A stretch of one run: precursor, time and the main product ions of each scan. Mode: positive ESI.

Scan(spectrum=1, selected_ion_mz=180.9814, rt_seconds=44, peaks={98.940: 39, 101.005: 100, 101.024: 22, 102.998: 21, 131.125: 10})

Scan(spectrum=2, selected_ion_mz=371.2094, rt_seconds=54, peaks={140.988: 28, 152.039: 49, 152.071: 36, 197.098: 100, 243.908: 59, 262.961: 59, 281.042: 29, 313.197: 54})

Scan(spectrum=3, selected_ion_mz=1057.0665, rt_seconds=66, peaks={136.073: 52, 138.077: 52, 141.025: 43, 439.937: 29, 501.874: 21, 653.321: 23, 702.624: 30, 721.093: 25, 811.648: 27, 834.667: 25, 943.987: 100, 944.974: 29, 1016.919: 29, 1021.996: 22})

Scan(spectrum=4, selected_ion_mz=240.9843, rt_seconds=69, peaks={101.950: 100, 147.093: 49, 154.993: 65, 158.978: 98, 167.973: 89, 218.011: 15})

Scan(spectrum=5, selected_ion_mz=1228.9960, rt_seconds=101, peaks={107.971: 39, 516.919: 39, 535.731: 23, 536.934: 34, 648.989: 41, 760.940: 36, 853.018: 24, 855.596: 40, 884.586: 41, 997.207: 35, 1029.890: 35, 1067.504: 37, 1097.047: 29, 1228.999: 100})

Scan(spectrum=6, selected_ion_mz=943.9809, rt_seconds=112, peaks={132.986: 38, 133.987: 40, 364.900: 43, 411.437: 41, 453.821: 21, 468.894: 32, 587.082: 40, 627.677: 38, 635.430: 35, 660.692: 29, 683.748: 14, 748.717: 38, 769.710: 32, 943.984: 100})

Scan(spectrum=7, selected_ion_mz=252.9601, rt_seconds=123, peaks={138.965: 42, 140.921: 32, 142.918: 20, 165.903: 31, 167.914: 36, 170.027: 21, 180.923: 20, 198.934: 88, 234.955: 100, 236.930: 32})

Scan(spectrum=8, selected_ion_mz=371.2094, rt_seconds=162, peaks={99.110: 13, 107.083: 18, 110.105: 18, 152.044: 100, 153.044: 22, 170.043: 14, 197.098: 36, 199.109: 25, 201.067: 14, 231.932: 17, 303.120: 21, 318.858: 15, 332.862: 16, 355.892: 15})

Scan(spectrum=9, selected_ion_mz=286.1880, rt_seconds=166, peaks={55.896: 16, 91.060: 16, 114.090: 14, 116.976: 16, 121.064: 100, 122.070: 12, 131.104: 15, 141.072: 17, 168.973: 10, 171.101: 12, 198.920: 8, 222.088: 12, 242.139: 14, 277.907: 17})

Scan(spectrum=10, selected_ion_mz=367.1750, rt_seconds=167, peaks={47.983: 7, 89.093: 10, 116.048: 11, 135.824: 7, 143.008: 7, 152.047: 9, 195.037: 8, 195.084: 100, 196.087: 15, 197.097: 8, 220.894: 8, 236.297: 7, 238.858: 8, 342.234: 7})

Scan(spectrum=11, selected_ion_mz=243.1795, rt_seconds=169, peaks={66.954: 13, 95.090: 14, 102.092: 100, 105.003: 14, 105.046: 15, 108.083: 16, 114.917: 15, 115.036: 13, 121.067: 16, 123.115: 57, 124.118: 27, 182.931: 15, 184.169: 32, 241.125: 13})

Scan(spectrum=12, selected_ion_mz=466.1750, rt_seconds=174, peaks={184.996: 31, 186.907: 29, 208.127: 27, 226.946: 24, 283.000: 12, 302.078: 22, 320.905: 28, 326.836: 17, 334.141: 100, 335.138: 31, 336.145: 26, 361.845: 27, 403.071: 19, 411.332: 46})

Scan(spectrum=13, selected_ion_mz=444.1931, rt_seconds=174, peaks={75.957: 16, 106.068: 15, 157.071: 17, 224.091: 79, 225.097: 26, 233.064: 17, 252.085: 27, 253.091: 16, 295.132: 100, 297.141: 17, 312.155: 32, 312.961: 16, 313.169: 27, 345.330: 15})

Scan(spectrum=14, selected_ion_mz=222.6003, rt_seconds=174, peaks={94.045: 25, 104.049: 59, 106.066: 100, 107.065: 20, 112.048: 26, 113.053: 43, 118.982: 20, 119.032: 33, 137.052: 18, 145.103: 22, 148.068: 90, 180.048: 24, 196.075: 18, 211.074: 37})

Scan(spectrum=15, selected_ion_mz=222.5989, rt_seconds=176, peaks={106.064: 75, 113.049: 45, 118.137: 49, 148.067: 75, 151.037: 65, 170.947: 53, 194.909: 69, 198.900: 25, 203.871: 100, 209.068: 71})

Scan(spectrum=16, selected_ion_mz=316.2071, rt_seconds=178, peaks={66.027: 34, 91.054: 34, 102.091: 100, 113.074: 31, 119.076: 32, 123.123: 41, 149.057: 55, 152.107: 67, 167.038: 39, 169.084: 38, 170.111: 45, 202.108: 32, 220.037: 33, 260.067: 32})

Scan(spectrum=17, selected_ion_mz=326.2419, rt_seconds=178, peaks={117.069: 100, 121.065: 50, 122.068: 37, 147.078: 36, 153.066: 39, 169.102: 42, 172.068: 13, 195.179: 48, 197.099: 42, 197.950: 27, 260.828: 40, 283.872: 32, 284.197: 47})

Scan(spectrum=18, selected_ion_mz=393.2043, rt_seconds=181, peaks={102.091: 19, 123.108: 14, 141.948: 15, 146.998: 14, 149.026: 16, 150.035: 19, 193.993: 14, 204.933: 15, 225.919: 17, 260.944: 17, 293.980: 19, 317.225: 19, 342.028: 14, 393.207: 100})

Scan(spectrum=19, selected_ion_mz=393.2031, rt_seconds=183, peaks={50.965: 56, 116.108: 88, 136.910: 93, 185.955: 84, 232.096: 67, 265.098: 56, 308.826: 100, 312.207: 72, 347.805: 35, 370.973: 82, 385.938: 19})

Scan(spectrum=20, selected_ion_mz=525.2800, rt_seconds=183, peaks={128.108: 68, 199.063: 58, 223.097: 48, 287.950: 41, 302.967: 56, 339.973: 58, 352.879: 44, 410.416: 48, 410.843: 59, 444.221: 41, 446.813: 39, 481.362: 48, 485.129: 100, 521.061: 35})

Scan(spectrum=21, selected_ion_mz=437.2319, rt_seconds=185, peaks={98.987: 25, 174.174: 17, 192.143: 13, 226.982: 18, 234.961: 21, 239.782: 13, 252.092: 25, 276.969: 16, 282.960: 13, 303.908: 29, 311.160: 20, 403.207: 23, 435.016: 14, 437.235: 100})

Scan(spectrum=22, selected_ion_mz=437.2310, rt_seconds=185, peaks={196.145: 9, 202.110: 8, 211.895: 14, 239.105: 11, 263.196: 14, 289.171: 13, 325.708: 9, 326.880: 14, 350.185: 14, 357.817: 9, 372.271: 9, 390.952: 11, 395.198: 8, 437.235: 100})

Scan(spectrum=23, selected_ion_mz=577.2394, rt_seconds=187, peaks={101.006: 24, 106.067: 29, 137.068: 24, 173.890: 23, 177.102: 24, 194.132: 23, 224.093: 51, 225.100: 22, 406.984: 23, 428.173: 64, 428.203: 24, 429.190: 32, 445.198: 100, 446.219: 65})

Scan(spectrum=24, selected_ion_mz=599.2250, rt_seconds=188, peaks={244.023: 5, 288.319: 5, 335.099: 5, 360.888: 5, 450.161: 4, 467.189: 100, 468.194: 33, 468.404: 5, 469.177: 7, 469.209: 5, 492.360: 5, 546.206: 5, 557.803: 5, 599.228: 36})

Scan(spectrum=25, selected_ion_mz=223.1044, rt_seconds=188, peaks={87.899: 29, 99.047: 34, 106.064: 100, 107.070: 70, 119.030: 30, 133.053: 35, 133.083: 30, 146.044: 31, 152.891: 41, 165.078: 30, 175.094: 32, 192.135: 38, 195.068: 29, 210.077: 30})

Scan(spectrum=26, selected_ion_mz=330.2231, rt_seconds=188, peaks={106.065: 43, 116.105: 29, 130.162: 27, 159.169: 24, 174.000: 28, 197.080: 34, 215.093: 71, 224.091: 85, 225.098: 49, 242.078: 47, 252.086: 100, 253.088: 26, 278.033: 24, 279.103: 30})

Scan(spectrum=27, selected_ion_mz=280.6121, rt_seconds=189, peaks={53.021: 22, 103.040: 18, 106.065: 30, 106.079: 19, 121.078: 18, 133.051: 29, 212.103: 17, 215.095: 36, 222.088: 19, 224.091: 100, 225.101: 26, 243.790: 17, 252.086: 35, 253.090: 25})

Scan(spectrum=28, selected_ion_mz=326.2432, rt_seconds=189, peaks={106.067: 82, 119.083: 23, 121.063: 18, 149.081: 17, 157.089: 20, 159.098: 21, 179.077: 16, 195.079: 18, 215.094: 80, 224.095: 52, 251.107: 16, 252.088: 100, 266.022: 18, 290.089: 21})

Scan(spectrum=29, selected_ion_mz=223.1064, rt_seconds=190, peaks={77.013: 18, 98.861: 19, 104.049: 32, 105.056: 31, 106.065: 100, 116.969: 17, 120.042: 26, 121.049: 28, 132.082: 18, 170.076: 32, 180.053: 25, 196.074: 19, 197.010: 19, 197.083: 58})

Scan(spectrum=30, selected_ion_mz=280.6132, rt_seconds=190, peaks={106.064: 52, 136.890: 26, 145.048: 49, 162.945: 24, 174.095: 25, 175.104: 42, 176.094: 51, 185.113: 25, 201.039: 25, 223.083: 26, 224.093: 100, 225.093: 34, 252.088: 62, 279.089: 26})

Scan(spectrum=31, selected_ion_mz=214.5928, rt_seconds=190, peaks={104.052: 42, 105.060: 49, 106.070: 100, 119.034: 42, 138.967: 45, 146.059: 48, 148.084: 53, 156.073: 42, 158.073: 60, 180.056: 36, 182.079: 42, 190.055: 38, 197.080: 37, 210.070: 38})

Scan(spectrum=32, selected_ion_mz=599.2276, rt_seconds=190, peaks={145.050: 9, 149.960: 9, 211.851: 12, 252.085: 10, 287.248: 9, 293.049: 8, 315.063: 8, 316.095: 10, 359.668: 10, 467.077: 9, 467.190: 100, 468.189: 52, 483.151: 13, 599.234: 32})

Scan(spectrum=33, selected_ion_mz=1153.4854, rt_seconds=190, peaks={266.714: 10, 333.810: 13, 427.200: 11, 428.186: 32, 445.091: 11, 445.209: 100, 446.207: 43, 447.216: 16, 467.195: 11, 577.253: 20, 599.225: 14, 678.149: 11, 961.170: 11, 1046.620: 11})

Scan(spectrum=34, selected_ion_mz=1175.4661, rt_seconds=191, peaks={367.974: 14, 414.325: 14, 445.225: 16, 467.190: 41, 468.197: 23, 468.235: 14, 553.009: 15, 597.852: 15, 598.178: 16, 599.230: 100, 600.231: 45, 601.239: 15, 601.302: 14, 959.011: 17})

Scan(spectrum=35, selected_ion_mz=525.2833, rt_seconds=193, peaks={102.089: 42, 130.992: 31, 139.886: 31, 198.956: 32, 201.037: 29, 231.067: 21, 301.868: 35, 388.677: 29, 393.822: 31, 429.843: 28, 456.807: 39, 464.934: 33, 523.242: 36, 525.291: 100})

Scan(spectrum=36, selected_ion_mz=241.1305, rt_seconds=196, peaks={91.056: 30, 105.074: 22, 112.928: 20, 118.061: 19, 121.065: 100, 123.072: 18, 147.085: 20, 168.074: 21, 180.082: 21, 181.088: 17, 196.107: 31, 197.116: 20, 208.116: 19, 239.155: 17})

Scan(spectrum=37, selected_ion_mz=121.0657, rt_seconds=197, peaks={74.044: 21, 87.029: 15, 89.865: 19, 91.052: 20, 92.062: 15, 94.064: 9, 104.047: 17, 105.036: 22, 106.042: 38, 107.047: 41, 119.060: 14, 121.069: 100})

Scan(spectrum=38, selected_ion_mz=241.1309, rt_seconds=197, peaks={106.046: 9, 107.071: 9, 118.068: 10, 119.066: 11, 121.066: 100, 121.947: 9, 125.933: 14, 132.081: 9, 157.079: 10, 178.079: 9, 194.104: 9, 196.117: 12, 196.124: 13, 224.125: 9})

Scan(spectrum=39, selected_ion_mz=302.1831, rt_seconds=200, peaks={103.100: 21, 121.065: 100, 122.069: 35, 143.899: 25, 145.041: 19, 167.955: 22, 197.088: 19, 224.092: 32, 225.099: 18, 241.127: 37, 242.139: 18, 252.080: 28, 284.186: 19, 285.153: 20})

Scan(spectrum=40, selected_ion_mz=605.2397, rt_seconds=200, peaks={49.034: 21, 106.065: 24, 151.965: 22, 177.109: 24, 224.095: 100, 252.086: 47, 253.103: 22, 265.004: 21, 334.844: 21, 384.902: 22, 385.145: 21, 473.204: 76, 474.200: 23, 479.783: 22})

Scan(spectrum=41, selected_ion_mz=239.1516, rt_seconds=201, peaks={106.062: 28, 115.053: 28, 118.063: 100, 120.077: 39, 132.078: 29, 165.070: 26, 178.076: 64, 180.081: 80, 181.087: 76, 182.088: 51, 193.091: 38, 194.095: 54, 196.112: 50, 237.138: 30})

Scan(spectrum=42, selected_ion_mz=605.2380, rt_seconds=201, peaks={137.177: 32, 180.152: 28, 224.091: 78, 225.093: 34, 235.871: 35, 314.854: 31, 404.150: 28, 428.856: 51, 428.889: 30, 452.841: 38, 470.179: 28, 473.201: 100, 509.693: 29, 540.887: 37})

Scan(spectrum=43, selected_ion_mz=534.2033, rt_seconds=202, peaks={106.064: 19, 117.107: 9, 126.095: 13, 189.068: 13, 224.094: 100, 225.096: 41, 226.104: 11, 252.088: 38, 253.087: 18, 346.863: 10, 370.115: 10, 402.166: 37, 403.172: 41, 404.171: 18})

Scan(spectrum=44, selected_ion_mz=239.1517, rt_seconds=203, peaks={106.065: 35, 115.052: 31, 117.058: 25, 118.067: 93, 130.065: 28, 165.070: 27, 178.077: 81, 179.086: 37, 180.081: 100, 181.089: 81, 193.088: 47, 194.093: 27, 196.110: 50, 210.130: 26})

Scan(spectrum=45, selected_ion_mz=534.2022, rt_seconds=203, peaks={106.066: 19, 150.003: 17, 151.086: 17, 180.096: 13, 196.940: 17, 224.093: 100, 225.094: 22, 238.043: 14, 253.096: 15, 301.145: 13, 366.364: 20, 399.756: 13, 402.165: 50, 403.190: 15})

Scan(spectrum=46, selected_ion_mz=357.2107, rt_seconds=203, peaks={94.108: 9, 106.065: 50, 123.119: 13, 133.050: 10, 136.973: 9, 216.921: 10, 219.025: 8, 224.093: 65, 225.095: 29, 226.092: 8, 281.119: 100, 282.124: 10, 310.156: 31, 311.157: 11})

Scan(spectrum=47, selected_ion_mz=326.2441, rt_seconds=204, peaks={115.055: 23, 121.068: 96, 125.094: 23, 147.079: 33, 148.084: 24, 169.102: 26, 181.060: 25, 182.075: 51, 183.071: 37, 197.096: 100, 235.923: 26, 242.170: 24, 284.203: 75, 285.199: 26})

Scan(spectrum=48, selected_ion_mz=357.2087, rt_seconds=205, peaks={95.084: 14, 106.046: 15, 106.065: 65, 107.071: 15, 133.087: 15, 177.103: 29, 179.071: 16, 224.092: 100, 225.100: 31, 252.092: 24, 281.120: 80, 281.245: 20, 282.120: 29, 310.153: 46})

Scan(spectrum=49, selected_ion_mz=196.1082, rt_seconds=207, peaks={120.955: 38, 138.953: 41, 146.073: 41, 151.053: 41, 153.071: 37, 166.072: 40, 174.973: 77, 178.046: 41, 178.076: 100, 178.101: 38, 179.084: 38, 180.084: 52, 181.085: 55, 193.079: 41})

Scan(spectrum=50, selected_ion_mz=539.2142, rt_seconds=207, peaks={106.062: 10, 144.069: 10, 206.088: 8, 210.125: 11, 237.138: 100, 238.142: 15, 239.146: 10, 302.075: 9, 319.398: 11, 365.200: 10, 393.995: 9, 408.809: 8, 454.907: 8, 537.246: 8})

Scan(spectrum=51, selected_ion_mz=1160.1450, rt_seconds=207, peaks={116.118: 19, 141.837: 13, 158.963: 15, 180.078: 12, 210.131: 17, 215.052: 25, 221.809: 17, 239.089: 14, 239.153: 100, 241.155: 18, 284.908: 13, 417.397: 15, 838.632: 15, 967.963: 15})

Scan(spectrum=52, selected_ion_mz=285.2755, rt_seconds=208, peaks={117.064: 28, 121.066: 100, 123.068: 30, 141.073: 37, 160.941: 38, 169.086: 35, 179.027: 29, 184.120: 33, 196.106: 28, 197.116: 30, 204.024: 30, 211.133: 30, 224.103: 43, 227.156: 34})

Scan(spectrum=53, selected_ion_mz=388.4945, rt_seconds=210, peaks={107.057: 11, 123.995: 9, 179.080: 9, 201.782: 10, 204.116: 17, 215.094: 60, 224.093: 100, 225.095: 15, 252.089: 29, 253.091: 9, 349.039: 9, 357.143: 9, 357.182: 10, 385.136: 24})

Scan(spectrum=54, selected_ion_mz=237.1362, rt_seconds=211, peaks={131.058: 39, 145.077: 25, 145.826: 17, 146.085: 100, 178.079: 26, 181.089: 28, 181.108: 18, 194.098: 42, 196.109: 24, 206.093: 25, 207.089: 17, 222.112: 28, 235.142: 18, 237.140: 57})

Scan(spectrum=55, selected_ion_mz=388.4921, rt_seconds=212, peaks={98.978: 34, 173.861: 43, 177.111: 42, 179.089: 36, 185.156: 39, 212.953: 36, 215.090: 47, 224.093: 100, 225.101: 39, 252.085: 37, 252.917: 39, 267.932: 30, 384.162: 52, 385.141: 92})

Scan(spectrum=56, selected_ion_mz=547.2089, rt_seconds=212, peaks={133.971: 31, 176.940: 38, 191.008: 27, 224.093: 52, 250.914: 34, 252.092: 56, 385.169: 30, 415.176: 65, 415.674: 100, 416.176: 72, 428.202: 33, 447.976: 34, 469.964: 29, 500.818: 29})

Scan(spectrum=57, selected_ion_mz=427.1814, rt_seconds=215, peaks={68.909: 42, 102.091: 46, 106.070: 100, 107.067: 49, 113.074: 41, 149.137: 57, 154.077: 48, 274.131: 48, 283.127: 56, 293.131: 42, 313.207: 44, 333.156: 63, 367.227: 49, 416.024: 41})

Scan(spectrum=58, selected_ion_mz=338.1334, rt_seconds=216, peaks={115.036: 29, 265.066: 37, 266.070: 29, 279.124: 29, 280.096: 47, 288.876: 30, 291.092: 40, 293.112: 31, 294.115: 88, 307.085: 87, 308.090: 33, 322.105: 100, 323.116: 80, 338.136: 90})

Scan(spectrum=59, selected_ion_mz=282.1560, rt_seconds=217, peaks={93.908: 7, 95.051: 7, 118.066: 13, 120.043: 17, 142.086: 8, 156.091: 7, 165.074: 7, 168.092: 7, 179.086: 7, 185.095: 7, 185.123: 7, 197.081: 12, 212.107: 100, 213.110: 19})

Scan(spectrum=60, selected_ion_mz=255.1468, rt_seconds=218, peaks={91.051: 16, 103.052: 14, 106.033: 17, 122.017: 18, 126.058: 15, 132.083: 16, 146.083: 32, 164.843: 14, 178.079: 37, 180.091: 15, 181.082: 14, 194.097: 100, 195.100: 14, 237.140: 18})

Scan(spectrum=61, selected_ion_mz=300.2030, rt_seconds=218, peaks={120.064: 7, 121.066: 8, 135.079: 100, 135.102: 9, 189.134: 9, 192.994: 6, 203.939: 8, 212.103: 10, 283.134: 9, 285.295: 6, 290.129: 11})

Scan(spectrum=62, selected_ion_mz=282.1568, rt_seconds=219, peaks={50.071: 31, 88.996: 28, 120.044: 28, 128.003: 30, 132.056: 28, 179.086: 27, 181.030: 25, 185.124: 37, 190.071: 27, 205.141: 29, 212.106: 100, 220.079: 35, 220.951: 31, 224.038: 27})

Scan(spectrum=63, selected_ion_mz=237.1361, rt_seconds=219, peaks={130.067: 32, 131.063: 40, 143.137: 22, 146.088: 45, 165.071: 23, 167.090: 35, 192.997: 21, 204.076: 45, 206.098: 44, 219.091: 76, 221.104: 67, 222.119: 21, 235.013: 22, 235.123: 100})

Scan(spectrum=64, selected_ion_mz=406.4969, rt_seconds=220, peaks={106.066: 30, 109.070: 26, 125.070: 27, 150.106: 28, 151.110: 30, 178.107: 25, 194.249: 29, 215.098: 57, 224.095: 100, 345.264: 29, 357.144: 27, 359.248: 25, 362.138: 26, 385.137: 50})

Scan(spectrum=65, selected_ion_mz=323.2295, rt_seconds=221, peaks={115.052: 23, 117.070: 32, 119.084: 35, 121.066: 30, 129.069: 17, 147.081: 72, 169.102: 19, 179.086: 34, 181.069: 21, 182.072: 58, 197.095: 100, 277.221: 18, 284.194: 61, 323.228: 29})

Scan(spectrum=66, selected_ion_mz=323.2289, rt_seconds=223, peaks={113.072: 14, 115.055: 24, 117.069: 31, 119.085: 80, 121.065: 100, 147.080: 84, 169.103: 15, 178.077: 22, 179.086: 31, 181.066: 26, 182.073: 76, 197.096: 80, 207.090: 20, 284.200: 32})

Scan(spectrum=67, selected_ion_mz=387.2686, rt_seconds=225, peaks={123.121: 7, 149.021: 6, 174.142: 8, 178.119: 47, 179.035: 6, 179.121: 7, 185.948: 8, 205.078: 7, 205.132: 100, 206.037: 7, 206.133: 27, 280.835: 7, 283.040: 7, 301.031: 7})

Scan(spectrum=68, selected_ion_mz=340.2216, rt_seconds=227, peaks={51.074: 9, 76.089: 10, 106.074: 10, 107.047: 15, 142.046: 9, 145.098: 11, 146.102: 12, 152.107: 11, 173.124: 9, 188.142: 100, 189.142: 20, 202.107: 10, 284.149: 10, 306.108: 11})

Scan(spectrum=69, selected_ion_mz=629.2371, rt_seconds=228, peaks={150.050: 23, 224.099: 32, 252.087: 24, 253.088: 25, 297.131: 28, 354.826: 22, 376.132: 26, 406.904: 23, 429.195: 26, 489.220: 27, 497.211: 100, 497.693: 86, 519.731: 32, 567.239: 22})

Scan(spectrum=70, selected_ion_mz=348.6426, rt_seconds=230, peaks={264.102: 6, 278.082: 17, 279.089: 7, 292.097: 31, 293.104: 5, 294.113: 65, 304.097: 8, 308.128: 54, 320.093: 26, 320.127: 22, 321.100: 11, 322.107: 42, 336.124: 100, 337.131: 45})

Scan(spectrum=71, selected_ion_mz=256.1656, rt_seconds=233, peaks={58.971: 22, 119.060: 18, 124.090: 15, 131.102: 21, 142.003: 21, 151.049: 16, 152.064: 37, 165.071: 100, 166.080: 26, 167.086: 76, 168.092: 19, 215.015: 15, 234.946: 20, 240.025: 20})

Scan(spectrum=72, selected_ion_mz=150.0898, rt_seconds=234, peaks={45.909: 45, 106.062: 100, 107.073: 31, 120.074: 33})

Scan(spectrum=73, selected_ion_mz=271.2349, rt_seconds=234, peaks={97.078: 31, 99.092: 77, 100.094: 31, 116.069: 31, 121.097: 31, 140.907: 27, 142.062: 38, 153.848: 33, 155.072: 35, 159.110: 100, 174.986: 29, 184.108: 29, 214.877: 34, 221.898: 31})

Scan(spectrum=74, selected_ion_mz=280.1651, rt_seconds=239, peaks={49.909: 56, 107.048: 87, 117.073: 56, 141.069: 96, 155.055: 52, 165.072: 76, 179.092: 55, 180.092: 59, 191.084: 100, 192.097: 89, 194.075: 55, 202.076: 74, 216.094: 53, 220.093: 48})

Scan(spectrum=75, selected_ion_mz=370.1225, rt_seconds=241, peaks={106.081: 16, 134.048: 14, 135.062: 14, 170.025: 65, 171.028: 15, 181.105: 22, 195.132: 18, 209.929: 15, 215.956: 20, 238.086: 100, 239.089: 15, 240.087: 24, 265.870: 15, 326.261: 15})

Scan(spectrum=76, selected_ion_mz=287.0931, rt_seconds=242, peaks={68.975: 26, 115.032: 100, 116.037: 21, 119.000: 20, 121.069: 23, 141.011: 25, 166.077: 17, 184.111: 23, 199.918: 18, 201.118: 21, 202.099: 21, 210.893: 18, 224.077: 26, 242.161: 18})

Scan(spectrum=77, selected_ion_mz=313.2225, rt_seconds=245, peaks={74.056: 33, 139.007: 38, 147.117: 32, 159.056: 38, 160.001: 38, 168.890: 33, 183.110: 29, 184.107: 100, 185.121: 28, 198.138: 42, 212.111: 44, 212.145: 57, 238.161: 27, 268.207: 51})

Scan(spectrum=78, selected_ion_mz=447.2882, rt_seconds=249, peaks={197.888: 100, 242.989: 77, 247.991: 74, 310.340: 77, 318.844: 72, 345.231: 75, 385.134: 53, 403.927: 84, 426.679: 21, 444.260: 67, 445.196: 53})

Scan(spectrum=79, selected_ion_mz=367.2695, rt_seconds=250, peaks={114.126: 33, 117.068: 44, 118.070: 34, 121.064: 85, 147.085: 40, 152.036: 41, 176.141: 36, 178.080: 60, 180.086: 42, 184.912: 33, 188.041: 42, 197.097: 100, 218.967: 34, 326.252: 70})

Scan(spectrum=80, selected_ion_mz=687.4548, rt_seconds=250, peaks={102.127: 4, 117.073: 4, 147.084: 7, 197.097: 4, 225.130: 4, 269.021: 4, 270.282: 4, 284.204: 14, 309.870: 5, 325.847: 4, 326.246: 100, 327.249: 25, 328.257: 8, 524.762: 4})

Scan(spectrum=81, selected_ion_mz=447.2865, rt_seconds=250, peaks={110.070: 41, 169.213: 42, 176.070: 57, 178.083: 51, 215.120: 54, 242.936: 70, 253.129: 62, 307.101: 58, 326.257: 49, 351.233: 46, 367.917: 57, 378.959: 48, 443.773: 52, 445.271: 100})

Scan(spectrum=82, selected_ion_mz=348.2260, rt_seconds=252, peaks={109.101: 48, 116.058: 49, 133.067: 45, 141.066: 42, 142.998: 41, 157.061: 73, 168.965: 55, 185.085: 54, 197.096: 100, 213.023: 45, 238.145: 45, 249.884: 42, 251.040: 44, 254.131: 42})

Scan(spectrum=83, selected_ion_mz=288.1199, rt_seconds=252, peaks={55.039: 36, 114.067: 33, 130.062: 47, 140.047: 38, 141.044: 42, 155.058: 54, 189.071: 34, 190.024: 34, 191.086: 100, 204.078: 44, 216.083: 47, 242.090: 41, 244.099: 48, 269.729: 35})

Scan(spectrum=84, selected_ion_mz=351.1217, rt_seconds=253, peaks={133.065: 80, 157.063: 80, 159.079: 98, 167.083: 38, 179.086: 46, 182.070: 34, 183.080: 53, 197.095: 100, 211.114: 54, 212.115: 40, 253.157: 50, 308.132: 44, 336.123: 62, 337.129: 40})

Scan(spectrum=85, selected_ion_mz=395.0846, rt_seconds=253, peaks={109.107: 50, 125.942: 49, 131.077: 40, 137.057: 38, 146.075: 47, 157.061: 71, 159.081: 63, 166.069: 41, 198.109: 37, 237.019: 37, 253.161: 69, 254.156: 38, 315.126: 100, 315.968: 55})

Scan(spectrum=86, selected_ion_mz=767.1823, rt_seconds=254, peaks={144.045: 12, 175.962: 12, 245.131: 15, 260.998: 17, 315.103: 16, 340.344: 12, 343.384: 12, 395.089: 100, 396.094: 37, 396.833: 17, 397.080: 23, 413.094: 22, 431.116: 14, 437.102: 13})

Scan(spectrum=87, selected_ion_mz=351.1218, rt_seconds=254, peaks={133.065: 85, 144.055: 31, 145.064: 35, 153.070: 27, 157.064: 64, 159.081: 100, 165.071: 39, 179.087: 54, 182.074: 49, 183.079: 30, 197.095: 98, 211.111: 29, 253.157: 45, 336.125: 30})

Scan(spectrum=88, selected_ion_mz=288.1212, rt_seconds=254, peaks={130.062: 15, 140.052: 12, 189.069: 21, 191.082: 17, 206.097: 8, 215.075: 8, 216.078: 9, 219.091: 11, 231.096: 10, 241.075: 8, 243.087: 10, 244.096: 21, 258.101: 8, 288.123: 100})

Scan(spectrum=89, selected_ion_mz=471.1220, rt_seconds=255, peaks={163.820: 29, 242.960: 34, 310.101: 34, 325.109: 54, 326.106: 29, 327.128: 31, 343.124: 90, 359.126: 39, 361.132: 52, 363.154: 62, 379.142: 100, 380.156: 46, 425.096: 56, 443.102: 60})

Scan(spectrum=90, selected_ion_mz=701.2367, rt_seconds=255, peaks={133.065: 21, 157.064: 18, 171.085: 22, 197.095: 47, 211.110: 20, 237.022: 15, 253.156: 100, 254.157: 17, 277.054: 42, 278.049: 16, 333.115: 92, 334.124: 18, 335.110: 17, 351.127: 18})

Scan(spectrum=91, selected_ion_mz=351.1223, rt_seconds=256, peaks={133.066: 56, 145.064: 20, 157.065: 100, 159.081: 83, 160.080: 21, 178.078: 22, 179.086: 33, 182.072: 18, 183.079: 30, 197.097: 64, 198.101: 32, 211.113: 25, 253.157: 36, 277.055: 18})

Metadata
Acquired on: maXis
Preparation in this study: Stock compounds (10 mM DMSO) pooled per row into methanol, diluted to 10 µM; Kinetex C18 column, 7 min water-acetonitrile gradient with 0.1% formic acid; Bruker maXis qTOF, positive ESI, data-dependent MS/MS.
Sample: dose: 10 µM; run type: standard; extract: methanol
Dataset: NIH Pharmacologically Active Library
